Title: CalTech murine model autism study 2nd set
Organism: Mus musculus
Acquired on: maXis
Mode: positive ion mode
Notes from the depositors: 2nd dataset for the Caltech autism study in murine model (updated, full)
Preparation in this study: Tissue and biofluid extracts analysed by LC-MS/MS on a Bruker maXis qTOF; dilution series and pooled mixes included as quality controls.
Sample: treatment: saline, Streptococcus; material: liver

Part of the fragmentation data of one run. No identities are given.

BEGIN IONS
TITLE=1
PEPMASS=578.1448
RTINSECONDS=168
136.0630 100
138.0650 8
142.0306 9
145.0560 17
159.0623 8
183.0782 9
185.0378 8
191.0336 8
198.1137 11
203.0943 9
208.0657 10
256.0882 10
259.1160 18
263.1141 9
274.0973 12
277.0942 9
348.0682 21
377.1439 11
403.2206 10
417.2613 12
422.1025 9
428.0435 31
437.1490 10
438.1378 9
467.7039 12
503.1697 17
536.1270 10
560.1435 14
561.2311 13
564.0988 9
564.7501 9
569.1203 11
569.6511 13
571.2814 8
575.2028 11
578.1490 55
END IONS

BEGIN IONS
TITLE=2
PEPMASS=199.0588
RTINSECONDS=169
106.0632 3
108.0434 32
109.0431 4
116.9835 4
134.0264 3
134.0603 25
141.0566 6
152.0703 36
153.0585 4
154.0502 7
154.0878 8
154.1060 3
167.0263 6
176.0164 4
176.9699 3
177.0261 3
180.0663 100
181.0681 8
182.0412 2
END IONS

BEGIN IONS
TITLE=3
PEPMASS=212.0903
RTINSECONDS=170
85.0833 7
125.9868 7
131.9785 8
133.0508 9
136.0735 10
144.0023 9
149.0142 8
150.0811 10
152.0728 14
159.0083 8
163.0598 13
165.1328 5
166.0876 8
167.0470 10
167.0951 7
169.0504 8
175.1522 6
179.0945 5
180.0694 9
194.0660 7
194.0890 8
212.0893 100
END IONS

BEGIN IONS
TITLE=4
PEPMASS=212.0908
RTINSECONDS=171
125.9829 18
127.0388 12
133.0847 6
141.0582 8
149.0415 11
152.0731 7
166.0822 20
167.0191 13
167.0811 7
180.0641 13
184.0485 7
189.9959 5
190.9637 6
191.0761 9
196.1289 13
204.2427 10
212.0908 100
END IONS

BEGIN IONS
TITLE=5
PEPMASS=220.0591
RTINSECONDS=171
95.0606 5
112.9924 4
126.0276 10
146.0791 11
158.0228 4
178.0489 7
194.0468 8
202.0450 12
203.1199 4
216.9836 6
220.0576 100
END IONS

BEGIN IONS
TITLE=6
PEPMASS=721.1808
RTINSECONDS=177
127.0401 18
171.0353 4
177.0340 5
185.0412 6
192.0681 18
199.0798 4
208.0562 6
211.0207 5
231.0453 18
233.0457 5
235.0200 17
237.0902 6
238.0708 6
253.1206 4
256.0859 4
271.0727 7
274.0928 8
289.0844 9
295.0731 5
323.0697 8
341.0723 4
379.1087 4
397.1129 15
398.1124 4
424.0771 4
559.1739 6
573.6894 5
574.1294 8
628.1347 10
666.2017 5
703.1690 31
704.1812 13
705.1617 6
705.2092 5
719.2659 5
721.1782 100
END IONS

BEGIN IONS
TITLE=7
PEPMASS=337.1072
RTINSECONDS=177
87.0545 63
104.0526 82
124.0408 40
127.0388 72
129.1026 44
144.0669 40
146.0646 79
148.0986 42
155.0658 44
156.0646 51
158.0934 40
166.0568 49
179.0786 56
185.1069 42
191.0246 51
197.1039 42
226.1558 40
235.2149 47
236.1609 53
237.0436 67
239.0168 49
239.0507 67
253.0428 51
260.0910 68
261.0558 46
271.0359 53
278.9152 42
290.1584 40
303.0763 46
305.1621 75
313.1239 63
316.6563 49
319.2805 47
321.8458 60
329.1066 42
335.1539 100
END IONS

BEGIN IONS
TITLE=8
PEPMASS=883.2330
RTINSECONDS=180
127.0412 19
130.0487 8
164.0722 12
192.0672 14
207.0313 8
208.0615 30
210.0401 8
212.0162 8
220.0526 11
235.0128 13
238.0722 23
245.0638 9
256.0757 12
261.0850 11
271.0752 10
275.0919 14
289.0863 12
291.8520 9
293.0653 8
395.1200 8
396.0665 17
396.0936 24
397.1150 14
425.0722 10
499.1140 12
502.1808 8
559.1537 12
574.1296 36
628.1365 9
718.1966 9
781.1749 12
811.1696 14
843.9234 10
865.2299 20
866.2218 13
883.2319 100
END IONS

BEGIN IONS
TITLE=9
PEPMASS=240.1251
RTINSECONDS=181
84.0790 10
105.0537 10
115.0526 7
122.0618 14
127.0450 8
127.1591 12
133.0861 10
137.0613 6
149.0133 6
161.1317 10
162.1133 12
167.1111 8
171.9230 7
175.0571 8
180.9684 8
181.0386 11
185.0460 7
186.1414 13
189.0114 4
197.0397 10
198.1404 8
209.0499 10
210.9748 10
213.0489 13
224.0896 9
226.1123 14
240.1227 100
END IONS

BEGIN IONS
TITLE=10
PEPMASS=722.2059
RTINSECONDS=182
127.0378 27
128.0414 8
130.0517 11
170.0273 9
179.0493 11
183.1491 8
208.0595 29
226.0727 13
231.0503 14
236.1006 9
238.0721 17
245.0613 26
256.0804 13
271.0801 11
277.0732 8
287.0814 8
341.8978 8
371.1002 9
386.0971 7
397.1193 32
431.1021 11
432.1313 9
433.1090 10
559.1182 11
559.1738 9
638.1542 15
646.1620 11
668.1796 12
670.1941 8
704.2015 16
705.1979 13
705.2733 9
707.7224 8
719.1407 11
719.2638 10
722.2062 100
END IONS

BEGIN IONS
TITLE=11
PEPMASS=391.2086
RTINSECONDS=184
84.0458 14
116.0695 14
121.0659 11
122.0988 13
124.0424 13
128.0442 23
140.0352 14
155.0642 15
161.0732 15
164.1067 14
176.1089 13
178.0717 11
202.1366 13
212.1281 14
216.1025 18
228.1298 13
230.1438 39
231.1452 33
248.1269 14
248.1544 14
307.1793 19
317.0652 13
335.1756 12
346.0936 13
355.1841 100
371.1943 15
373.1888 16
373.2136 18
374.2032 11
381.9741 13
383.1287 17
386.1252 13
388.8524 12
389.1167 32
389.1718 12
391.2066 82
END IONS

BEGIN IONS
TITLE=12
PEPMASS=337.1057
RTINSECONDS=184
84.0435 9
116.0602 9
127.0346 10
133.0439 13
158.0918 20
174.0878 8
179.1029 9
181.0711 9
195.1175 9
207.0652 10
216.1119 10
219.0206 8
235.0994 12
237.9556 11
245.1471 8
253.0065 9
264.0085 9
276.1391 9
290.1602 12
292.6934 13
300.1430 13
309.1385 9
312.1223 9
313.0187 9
314.9996 12
317.0751 12
319.1352 10
321.1426 11
322.1426 11
324.0824 9
324.1782 9
327.1851 10
330.1898 10
335.1289 20
335.1467 19
337.1078 100
END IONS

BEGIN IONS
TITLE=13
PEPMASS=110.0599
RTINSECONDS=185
79.0556 5
87.0037 16
96.0112 12
97.0102 12
100.1260 3
106.0104 6
110.0587 100
END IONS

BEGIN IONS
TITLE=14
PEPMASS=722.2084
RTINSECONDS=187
127.0386 24
128.0412 6
130.0517 11
142.0333 4
162.0220 5
164.0696 7
177.0549 4
179.0466 13
192.0695 5
208.0615 27
220.0576 11
238.0730 22
240.1182 4
245.0575 11
256.0833 5
259.0786 4
271.0787 5
274.0899 17
289.0541 5
308.0919 8
320.1029 6
323.0315 4
371.0950 6
397.1166 24
400.0839 5
431.1180 9
559.1632 5
638.1708 14
639.1780 8
668.1842 11
704.1962 10
705.2034 7
706.1843 5
719.3615 5
720.2987 5
722.2115 100
END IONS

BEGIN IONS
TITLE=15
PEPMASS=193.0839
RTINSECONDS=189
117.0600 6
123.9607 5
132.0966 10
134.0601 11
135.0449 10
141.9705 5
145.0116 3
145.0995 5
148.1199 6
164.9545 6
164.9870 16
174.9828 4
179.0464 6
193.0841 100
END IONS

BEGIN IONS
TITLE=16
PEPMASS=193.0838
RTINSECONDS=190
89.0569 5
110.0584 6
116.0744 5
118.9425 8
119.0696 6
120.0792 8
131.0849 8
134.0312 5
134.0872 6
135.0440 12
143.0699 9
147.0221 8
147.0740 6
155.9539 9
162.0653 7
162.9694 5
163.0554 7
169.9599 7
176.0733 14
176.9853 8
177.0055 4
193.0834 100
END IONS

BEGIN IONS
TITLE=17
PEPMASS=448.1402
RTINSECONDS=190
127.0386 85
140.0710 18
141.0537 59
143.0547 20
146.0947 24
162.0269 30
171.0472 25
179.0515 17
180.0468 36
182.1012 24
198.0594 44
199.0405 20
200.0920 18
216.0678 30
220.1312 29
229.1563 19
231.0519 23
231.0815 20
283.0703 31
285.0130 27
301.0842 47
302.0933 16
315.1707 17
315.2051 19
319.0943 63
324.0812 17
347.1028 18
364.1829 19
373.1127 39
409.2076 23
412.2069 20
437.2258 19
445.2158 38
446.1292 23
446.2193 48
448.1446 100
END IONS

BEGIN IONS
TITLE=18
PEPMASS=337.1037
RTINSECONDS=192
84.0428 8
112.0797 11
113.0604 9
127.0383 10
141.1054 10
146.0608 9
150.0950 9
157.0641 9
162.0477 8
163.0912 10
175.1488 8
176.0725 8
205.1061 9
210.0385 8
214.1432 11
217.0834 9
219.1009 8
222.1490 9
236.0403 13
236.8682 14
238.0753 8
253.1241 9
263.0072 9
273.1133 9
279.0936 11
284.1109 8
285.1678 12
291.1371 10
293.0809 12
299.0955 10
318.1009 8
319.0134 10
321.1254 20
335.1005 8
335.1386 19
337.1084 100
END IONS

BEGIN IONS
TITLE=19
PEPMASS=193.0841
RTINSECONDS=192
98.9476 2
115.0735 2
116.9662 2
119.0010 3
131.9441 2
135.0456 2
135.1164 2
136.0725 2
140.0596 2
148.9756 2
154.9586 2
155.0474 5
163.9810 2
164.9840 8
174.0896 3
175.0851 4
176.0734 2
177.0779 2
177.0992 1
186.9578 3
193.0835 100
END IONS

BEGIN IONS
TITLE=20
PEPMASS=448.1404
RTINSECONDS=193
127.0392 71
141.0531 19
153.0699 15
154.0875 15
182.0451 14
185.0983 19
216.0657 16
220.0566 14
231.0453 18
232.0995 16
247.1451 22
254.1031 18
277.1092 14
278.0562 14
285.0197 37
285.0959 45
286.1093 22
289.0970 24
301.0865 50
302.0725 16
311.1146 16
319.0946 59
337.0986 18
374.0827 14
386.1346 20
409.1979 32
415.8366 17
426.2068 14
426.4468 16
427.2162 20
430.3125 16
438.7178 17
440.2101 15
445.2165 49
446.2201 30
448.1414 100
END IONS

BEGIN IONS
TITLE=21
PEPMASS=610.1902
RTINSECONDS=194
93.0476 7
110.0492 7
124.0261 6
127.0378 6
136.0687 7
141.0535 16
142.0301 7
148.0777 7
176.0673 7
179.0779 7
180.0630 6
208.0608 24
238.0699 41
257.0778 9
274.0965 14
285.1000 11
289.0883 7
301.0855 10
319.0954 25
433.2206 6
520.6600 7
523.1477 6
526.1458 9
556.1564 9
557.1808 11
558.9139 7
559.6328 7
574.1718 8
580.7165 6
592.1827 23
593.1883 12
607.1884 12
607.2961 10
607.8079 8
608.2101 7
610.1949 100
END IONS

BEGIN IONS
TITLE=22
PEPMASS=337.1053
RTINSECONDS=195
84.0334 10
86.0923 10
113.0611 12
119.0376 18
124.0747 17
127.0377 25
131.0684 58
156.0783 11
162.0561 12
165.0623 12
173.1328 10
176.0205 13
201.0364 10
217.0921 12
221.0586 14
222.1349 14
242.9544 11
251.1081 12
263.1227 11
275.1309 14
279.0424 10
282.1769 10
290.1168 11
295.0757 11
324.1458 11
325.1837 15
330.8237 13
334.8734 10
335.0976 20
335.1631 12
337.1016 100
END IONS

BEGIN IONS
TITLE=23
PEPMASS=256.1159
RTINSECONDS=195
97.0272 11
100.0374 5
125.0825 8
126.0456 7
127.0707 8
131.0021 12
137.1086 7
147.0669 8
149.0134 9
155.1439 8
157.0755 7
159.0199 5
164.0685 6
166.1211 11
167.0025 8
167.9938 7
175.1146 9
179.0178 11
182.0808 7
185.0286 5
191.1159 7
198.1086 7
199.1000 11
201.9205 5
223.0505 6
227.0474 7
229.1272 11
233.0388 7
233.1400 8
237.0967 6
237.1250 6
238.0739 5
238.1045 8
254.0856 7
256.1133 100
END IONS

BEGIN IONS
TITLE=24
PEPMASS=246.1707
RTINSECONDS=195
80.0509 5
84.0785 5
85.0275 33
86.0297 7
114.0157 4
133.0391 7
140.0563 2
142.0323 6
144.1013 3
154.0336 4
176.0111 3
180.0700 5
185.0611 4
187.0836 4
188.1382 7
198.9571 3
201.0527 8
203.1103 5
212.0445 3
219.9916 4
223.0412 7
225.0122 4
227.1177 4
228.1251 3
229.0525 5
234.0010 5
246.1721 100
END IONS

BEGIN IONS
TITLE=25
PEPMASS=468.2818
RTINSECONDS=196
84.0794 7
126.0582 7
129.1033 6
136.0624 6
147.0777 7
169.1323 22
175.0857 7
197.1286 23
214.1063 5
219.0744 5
226.0797 5
241.1043 7
254.1025 5
272.1638 25
273.1666 6
290.1245 5
294.1820 7
307.0771 8
321.1218 6
369.2118 31
370.2132 7
414.7377 5
426.9724 6
427.0261 6
437.9580 6
438.6814 5
445.6947 6
447.8167 7
448.2063 6
448.2278 5
453.1890 5
453.6831 5
460.2308 9
461.6526 5
462.6638 7
468.2819 100
END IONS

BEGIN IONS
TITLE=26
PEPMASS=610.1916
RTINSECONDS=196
127.0405 32
141.0543 10
159.7990 9
162.0554 12
164.0722 17
184.0660 12
194.0730 12
206.1016 9
208.0643 34
219.0845 9
238.0703 42
239.0749 11
245.0628 20
256.0828 10
257.0800 11
271.0309 11
271.0881 14
274.0901 31
284.0523 11
285.0270 11
289.0505 9
292.0868 9
301.0829 10
319.0962 12
338.0870 9
346.0942 13
463.5107 9
490.2272 10
534.5353 9
556.1567 17
575.1605 11
582.9881 11
592.1762 29
602.9176 10
607.8864 10
610.1922 100
END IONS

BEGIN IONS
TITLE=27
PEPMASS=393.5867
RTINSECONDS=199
81.0338 2
86.0943 2
111.0412 2
127.0389 7
136.0618 100
137.0388 2
137.0630 7
178.0735 6
179.0740 2
198.0685 8
210.0893 2
216.0772 4
224.1199 3
232.0802 2
243.0872 10
244.0805 3
254.1246 3
298.1193 2
334.0924 3
341.1278 6
348.0714 46
349.0766 8
359.1327 5
374.1649 2
377.1426 3
END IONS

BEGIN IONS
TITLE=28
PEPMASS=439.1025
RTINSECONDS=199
120.0725 6
129.0445 6
136.0751 12
159.0112 6
163.0713 6
183.0903 8
186.0736 8
213.1220 7
214.1035 9
215.1109 6
216.0844 6
216.1325 6
228.0942 8
228.1200 7
230.1401 6
243.0855 17
276.0847 14
297.2087 6
341.1341 11
354.2216 8
357.7151 7
367.0252 6
383.6647 6
396.1034 11
402.1651 7
405.2083 9
410.4912 6
421.0966 10
428.0514 12
431.9079 7
432.8498 7
435.4956 7
436.1729 6
436.7285 6
437.1657 10
439.0993 100
END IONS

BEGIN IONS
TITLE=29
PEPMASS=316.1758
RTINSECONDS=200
84.0436 6
84.0846 8
86.0920 6
113.0381 8
116.0359 8
118.0635 7
127.0754 10
128.0789 7
137.0589 7
141.1139 6
145.0588 7
149.0585 38
169.0903 7
189.1092 6
195.0661 8
213.1246 6
217.1089 6
229.0941 9
231.1202 9
233.1502 7
234.1176 10
245.0053 8
248.0871 7
255.0920 9
257.0977 14
266.8186 8
267.1496 7
268.1661 6
270.1284 9
271.0924 9
287.0921 7
297.8610 8
309.1437 7
314.0306 8
314.1193 11
316.1761 100
END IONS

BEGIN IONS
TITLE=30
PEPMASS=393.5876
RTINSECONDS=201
86.0930 3
97.0265 5
127.0320 5
136.0617 100
137.0614 12
178.0921 6
187.0730 3
188.0542 4
189.0576 4
197.0929 4
198.1017 4
204.0623 6
215.0737 4
216.0801 4
216.1183 4
218.1184 4
227.1226 4
232.0786 4
243.0893 19
254.1667 4
262.1031 3
289.0969 4
305.1030 3
330.0562 4
334.0985 5
341.1270 5
347.9937 3
348.0314 5
348.0701 48
349.0805 13
350.0641 4
351.1710 4
359.1358 4
360.1327 4
369.1833 4
391.7114 4
END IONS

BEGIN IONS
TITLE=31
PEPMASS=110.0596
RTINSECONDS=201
82.0637 11
96.0128 14
101.0203 12
110.0596 100
END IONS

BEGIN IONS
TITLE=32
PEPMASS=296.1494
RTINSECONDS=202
83.0854 4
84.0652 4
85.0324 5
98.1030 5
127.0393 6
129.1045 4
130.0723 4
136.0571 4
136.0789 7
144.1164 5
153.0695 4
160.0289 4
175.0399 6
181.1242 4
182.0848 6
190.0578 5
199.1377 4
200.7908 5
223.0426 5
229.0439 5
236.1396 10
240.0748 4
240.8126 5
242.0735 5
244.1364 5
251.1241 4
263.1157 4
266.1372 10
273.0501 6
276.0919 4
276.1388 10
280.0810 5
283.1029 5
294.1107 8
294.1505 7
296.1502 100
END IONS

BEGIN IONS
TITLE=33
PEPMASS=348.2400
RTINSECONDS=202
85.0289 6
123.1161 8
128.0698 6
136.0618 16
140.0480 6
141.0955 6
156.0676 7
175.0310 6
188.0690 12
206.0431 6
211.0903 8
216.1472 8
234.1545 6
235.0875 10
236.0356 6
260.0910 6
275.0862 6
308.0991 9
311.1947 7
327.8672 6
328.1880 8
329.1126 25
330.1049 8
330.6553 7
332.1351 9
332.7908 6
333.1248 6
341.0958 8
346.0262 6
346.2221 18
348.2372 100
END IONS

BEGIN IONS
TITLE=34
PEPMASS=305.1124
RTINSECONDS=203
84.0446 14
98.0944 11
114.0858 11
126.0602 13
134.0576 13
145.0536 18
177.1418 11
180.0480 12
190.1081 11
195.0930 24
200.1178 21
205.0722 15
210.0756 12
212.1305 11
213.0742 12
217.1337 11
231.1647 14
240.0562 14
247.1119 11
251.1764 12
256.0157 12
258.1662 21
259.1042 15
261.0946 13
261.1241 14
262.1423 12
262.9975 15
271.0848 16
277.1519 14
285.1276 27
285.1862 15
287.1452 29
296.6737 19
300.1393 15
303.1366 39
305.1138 100
END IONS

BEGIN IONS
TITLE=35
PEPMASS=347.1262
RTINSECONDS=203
87.0994 10
123.0305 11
136.0765 18
140.0640 11
144.0128 12
146.0615 12
170.0702 11
187.0944 12
197.0788 15
211.0834 14
213.0730 11
220.0781 12
222.0804 12
224.0907 15
230.1366 14
235.0848 20
239.0798 30
240.1404 14
248.1275 10
261.1637 13
283.3040 10
285.0915 24
293.2050 14
294.1149 17
302.0924 12
305.0948 12
307.1845 13
308.0966 14
314.0831 15
321.0458 15
324.9068 11
329.1187 74
331.1250 15
339.6638 25
345.2144 11
347.1214 100
END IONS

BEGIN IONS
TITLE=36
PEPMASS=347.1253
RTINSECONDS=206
127.0305 10
129.0937 11
136.0740 18
137.0354 10
147.0438 13
156.0677 11
169.0512 12
171.1113 11
193.0758 11
205.0712 19
209.0860 10
211.0882 24
213.0728 10
216.1383 14
225.1191 10
229.1167 19
234.1552 14
246.1525 13
247.0845 12
257.0903 14
263.1261 12
283.1102 25
296.8136 11
301.1143 11
312.0997 19
314.0722 11
318.1277 14
329.1108 87
330.1115 18
331.1204 13
333.8418 10
337.7191 11
338.1927 14
340.1499 16
345.1480 11
347.1277 100
END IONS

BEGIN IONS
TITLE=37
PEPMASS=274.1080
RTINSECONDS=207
90.0581 9
97.0626 8
101.0214 10
107.0444 17
126.0587 25
131.0501 35
134.0816 8
148.0790 7
149.0198 9
152.0702 9
157.0708 12
166.1290 10
167.0214 9
170.1505 8
176.0815 7
177.1030 8
192.0776 15
192.9369 10
193.0963 10
201.0731 9
202.0944 11
204.0394 12
205.0917 8
209.0202 10
214.0851 10
216.1484 13
217.1023 8
228.1059 9
231.0779 9
238.1553 8
239.0655 8
258.1059 8
265.1536 12
271.1323 9
272.1789 12
274.1111 100
END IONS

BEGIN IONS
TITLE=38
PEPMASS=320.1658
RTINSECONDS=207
84.0411 16
103.0364 11
127.0889 25
129.1046 17
130.0513 19
131.0704 12
137.0515 16
137.0853 15
145.9590 12
155.0838 13
157.0875 17
160.1373 25
162.0762 13
170.0327 13
172.1366 19
175.0907 29
188.0553 22
192.0784 11
193.0739 14
202.0545 15
211.1421 21
212.1317 17
237.0438 17
263.1386 18
276.1627 25
286.0747 13
286.1746 17
291.1369 15
300.1130 26
300.8285 11
304.1735 46
308.0681 17
314.2386 14
316.2397 11
318.1576 23
318.1931 100
END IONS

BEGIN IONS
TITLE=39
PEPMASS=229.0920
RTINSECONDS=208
86.0964 9
115.0534 10
120.0684 16
144.0829 12
154.0554 15
155.0514 12
159.0929 8
159.9731 9
163.9384 9
164.0397 11
165.1306 11
170.0722 12
175.0424 22
182.1217 11
183.0921 73
184.1010 15
186.9527 21
187.0624 7
210.0775 14
211.0876 8
213.0755 9
217.0333 7
226.1363 9
229.0944 100
END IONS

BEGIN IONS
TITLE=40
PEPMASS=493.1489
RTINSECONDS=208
86.0992 15
127.0407 54
134.0491 19
136.0612 45
136.0795 21
139.0869 16
147.0663 16
152.0792 16
164.0718 20
169.0998 20
189.1174 16
206.0450 23
222.1174 14
230.1415 21
251.1409 15
305.1752 19
340.0810 21
358.0943 51
381.2241 16
401.2265 16
422.8676 14
424.2188 14
454.2623 15
454.5179 18
466.6975 18
467.2094 17
468.2489 15
471.7220 16
477.2220 15
488.9659 16
490.2845 44
490.4372 15
490.7233 18
491.2225 25
491.2760 18
493.1555 100
END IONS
